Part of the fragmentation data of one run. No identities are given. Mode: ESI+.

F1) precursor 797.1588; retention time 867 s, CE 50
LARGE (above 30% of base peak): m/z 553.307 / 654.362 / 656.372 / 767.440 / 772.422
MEDIUM (10-30%): m/z 445.208 / 517.287 / 530.262 / 538.222 / 592.983 / 653.356 / 662.640 / 693.877 / 695.403 / 727.926 / 749.447 / 795.412

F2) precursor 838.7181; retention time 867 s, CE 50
LARGE (above 30% of base peak): m/z 836.617

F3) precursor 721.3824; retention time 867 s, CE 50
LARGE (above 30% of base peak): m/z 403.994 / 450.931 / 483.958

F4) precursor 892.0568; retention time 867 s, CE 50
LARGE (above 30% of base peak): m/z 889.640

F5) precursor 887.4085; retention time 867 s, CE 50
LARGE (above 30% of base peak): m/z 95.913 / 95.921 / 110.071 / 729.751

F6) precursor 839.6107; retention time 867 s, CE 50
LARGE (above 30% of base peak): m/z 110.071 / 137.059 / 156.045 / 228.429 / 279.360 / 406.611

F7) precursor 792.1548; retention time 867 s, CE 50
LARGE (above 30% of base peak): m/z 97.029 / 224.921 / 399.454 / 562.898

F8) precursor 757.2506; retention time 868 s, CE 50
LARGE (above 30% of base peak): m/z 654.356 / 705.368

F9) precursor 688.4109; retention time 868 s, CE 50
LARGE (above 30% of base peak): m/z 84.081 / 86.097 / 110.071 / 120.080 / 176.074 / 200.933 / 245.098 / 258.177
MEDIUM (10-30%): m/z 179.183

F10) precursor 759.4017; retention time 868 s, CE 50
LARGE (above 30% of base peak): m/z 479.220 / 729.096

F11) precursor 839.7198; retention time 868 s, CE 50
LARGE (above 30% of base peak): m/z 110.071 / 120.081
MEDIUM (10-30%): m/z 153.860 / 221.273

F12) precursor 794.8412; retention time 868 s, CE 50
LARGE (above 30% of base peak): m/z 99.933 / 158.033 / 235.896 / 293.823 / 317.872

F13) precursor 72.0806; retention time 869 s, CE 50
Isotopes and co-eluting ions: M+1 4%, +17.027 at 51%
LARGE (above 30% of base peak): m/z 72.081
SMALL (below 10%): m/z 55.054

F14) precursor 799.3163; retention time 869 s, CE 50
LARGE (above 30% of base peak): m/z 420.289 / 426.226

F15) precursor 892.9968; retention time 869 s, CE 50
LARGE (above 30% of base peak): m/z 458.761 / 578.303 / 654.353 / 767.439

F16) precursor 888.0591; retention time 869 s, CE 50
LARGE (above 30% of base peak): m/z 110.071 / 160.156 / 263.130 / 357.299 / 578.058

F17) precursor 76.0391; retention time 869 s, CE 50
LARGE (above 30% of base peak): m/z 52.883 / 54.159 / 57.429 / 76.039

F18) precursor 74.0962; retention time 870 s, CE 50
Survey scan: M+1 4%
LARGE (above 30% of base peak): m/z 74.096
MEDIUM (10-30%): m/z 46.065

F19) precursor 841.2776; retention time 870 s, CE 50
LARGE (above 30% of base peak): m/z 400.165 / 466.275 / 467.188 / 476.264 / 553.312 / 637.333 / 638.339 / 654.357 / 767.440 / 768.449 / 772.426 / 795.422 / 808.452 / 820.482
MEDIUM (10-30%): m/z 412.222 / 494.262 / 495.257 / 524.250 / 538.224 / 546.270 / 554.274 / 659.362 / 714.356 / 726.379 / 772.922 / 773.431 / 819.432

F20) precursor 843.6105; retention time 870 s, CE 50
LARGE (above 30% of base peak): m/z 485.757 / 654.360 / 656.860

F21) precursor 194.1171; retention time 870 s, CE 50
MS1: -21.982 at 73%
LARGE (above 30% of base peak): m/z 58.065 / 135.044 / 194.117
MEDIUM (10-30%): m/z 107.049
SMALL (below 10%): m/z 155.949

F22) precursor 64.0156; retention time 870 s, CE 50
LARGE (above 30% of base peak): m/z 50.937 / 59.055

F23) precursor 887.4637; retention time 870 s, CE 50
LARGE (above 30% of base peak): m/z 93.045 / 110.071 / 120.081 / 489.390 / 605.268

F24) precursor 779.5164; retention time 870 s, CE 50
LARGE (above 30% of base peak): m/z 422.054

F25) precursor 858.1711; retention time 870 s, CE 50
LARGE (above 30% of base peak): m/z 110.071 / 120.081 / 129.102
MEDIUM (10-30%): m/z 93.045

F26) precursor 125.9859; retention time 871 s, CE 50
LARGE (above 30% of base peak): m/z 42.553 / 81.274 / 84.960 / 87.484 / 101.816 / 108.045

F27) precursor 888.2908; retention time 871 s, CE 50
LARGE (above 30% of base peak): m/z 110.072 / 120.081 / 130.039 / 170.058 / 260.044

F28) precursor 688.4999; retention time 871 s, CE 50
LARGE (above 30% of base peak): m/z 84.081 / 86.096 / 110.071 / 120.081
MEDIUM (10-30%): m/z 483.009

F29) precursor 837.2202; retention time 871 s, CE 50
LARGE (above 30% of base peak): m/z 110.071 / 120.081 / 178.927 / 256.724

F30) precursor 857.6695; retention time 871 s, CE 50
LARGE (above 30% of base peak): m/z 432.679 / 451.048 / 459.399 / 472.486 / 480.402 / 503.559 / 518.043 / 523.470 / 525.260 / 545.537 / 556.284 / 570.646 / 573.580 / 598.042 / 614.875 / 665.870 / 675.938 / 717.182 / 733.839 / 767.446 / 789.951 / 790.730 / 805.193 / 828.124 / 845.427

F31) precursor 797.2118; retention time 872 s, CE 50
LARGE (above 30% of base peak): m/z 467.188 / 654.357 / 655.350 / 767.446
MEDIUM (10-30%): m/z 445.208 / 467.271 / 527.797 / 538.219 / 554.281 / 637.329 / 693.387 / 737.421 / 749.439 / 773.421

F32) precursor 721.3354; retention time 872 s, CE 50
LARGE (above 30% of base peak): m/z 483.958

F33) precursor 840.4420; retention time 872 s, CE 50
LARGE (above 30% of base peak): m/z 430.257 / 767.435 / 820.472

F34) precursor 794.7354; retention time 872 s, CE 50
LARGE (above 30% of base peak): m/z 175.061 / 262.043 / 372.194 / 646.951

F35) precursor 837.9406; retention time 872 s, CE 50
LARGE (above 30% of base peak): m/z 110.071 / 477.726 / 533.512 / 589.518

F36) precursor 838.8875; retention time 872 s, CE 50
LARGE (above 30% of base peak): m/z 110.071 / 120.081 / 129.103
MEDIUM (10-30%): m/z 147.123

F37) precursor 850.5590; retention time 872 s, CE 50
LARGE (above 30% of base peak): m/z 984.954 / 3664.668

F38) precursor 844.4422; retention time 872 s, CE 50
LARGE (above 30% of base peak): m/z 571.276 / 816.732

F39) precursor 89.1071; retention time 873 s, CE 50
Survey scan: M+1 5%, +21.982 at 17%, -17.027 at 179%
LARGE (above 30% of base peak): m/z 72.081
SMALL (below 10%): m/z 89.107

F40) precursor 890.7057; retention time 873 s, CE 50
LARGE (above 30% of base peak): m/z 467.189 / 553.308 / 654.356 / 656.368 / 749.442 / 767.441 / 772.420 / 772.923 / 866.503
MEDIUM (10-30%): m/z 400.165 / 441.191 / 477.248 / 524.254 / 538.225 / 554.295 / 621.341 / 637.330 / 655.359 / 693.376 / 726.381 / 727.387 / 750.432 / 768.449 / 792.424 / 813.423 / 820.492 / 828.447 / 851.462 / 867.509 / 887.948

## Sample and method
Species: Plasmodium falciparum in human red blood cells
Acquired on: Thermo Orbitrap Exploris 240
Health: infected
Material: red blood cells
Strain: PfD7-GFP
Time: 12 h
Treatment: vehicle (DMSO)
Sample: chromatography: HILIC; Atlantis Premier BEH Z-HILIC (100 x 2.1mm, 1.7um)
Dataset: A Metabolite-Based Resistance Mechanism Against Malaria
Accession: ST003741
